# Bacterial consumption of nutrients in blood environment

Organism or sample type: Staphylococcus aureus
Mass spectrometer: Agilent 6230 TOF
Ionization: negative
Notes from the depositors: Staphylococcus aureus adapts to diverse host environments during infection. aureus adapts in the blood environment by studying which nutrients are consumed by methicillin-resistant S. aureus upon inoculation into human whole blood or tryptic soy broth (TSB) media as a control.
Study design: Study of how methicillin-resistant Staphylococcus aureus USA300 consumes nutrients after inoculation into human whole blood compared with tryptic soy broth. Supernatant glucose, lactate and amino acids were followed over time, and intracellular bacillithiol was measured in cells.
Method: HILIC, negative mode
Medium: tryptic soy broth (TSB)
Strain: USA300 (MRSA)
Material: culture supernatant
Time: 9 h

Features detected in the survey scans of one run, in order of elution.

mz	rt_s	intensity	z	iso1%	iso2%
259.103	567	2.8e4	1	12	-
323.061	567	8.4e3	-	-	-
309.097	567	6.0e3	-	-	-
583.247	567	5.6e3	-	-	-
371.120	568	2.1e4	-	-	-
297.081	568	1.3e4	-	-	-
584.302	568	1.1e4	-	-	-
928.363	568	7.0e3	-	-	-
576.269	569	3.2e4	1	42	14
333.078	569	2.1e4	-	-	-
571.237	569	1.0e4	1	33	-
401.076	569	9.2e3	-	-	-
366.127	569	9.1e3	-	-	-
111.864	569	6.3e3	-	-	-
704.303	569	6.1e3	1	52	-
635.247	570	3.7e4	1	30	15
620.216	570	3.6e4	1	29	-
884.399	570	2.8e4	1	46	19
531.195	570	2.6e4	1	32	-
417.121	570	2.5e4	-	-	-
569.232	570	1.4e4	-	-	-
906.381	570	1.2e4	1	53	-
372.111	570	1.1e4	-	-	-
642.203	570	1.1e4	1	36	-
651.222	570	9.3e3	1	39	-
703.234	570	9.2e3	-	-	-
525.179	570	8.9e3	-	-	-
499.218	570	8.7e3	-	-	-
644.245	570	7.7e3	-	-	-
448.170	570	7.6e3	1	37	-
563.229	570	6.3e3	-	-	-
460.202	570	5.7e3	-	-	-
693.206	570	5.6e3	-	-	-
923.343	570	5.5e3	-	-	-
711.225	570	5.4e3	1	52	-
498.189	570	5.4e3	-	-	-
879.366	570	5.3e3	-	-	-
824.382	571	1.4e4	1	46	-
328.089	571	1.3e4	-	-	-
654.289	571	5.9e3	-	-	-
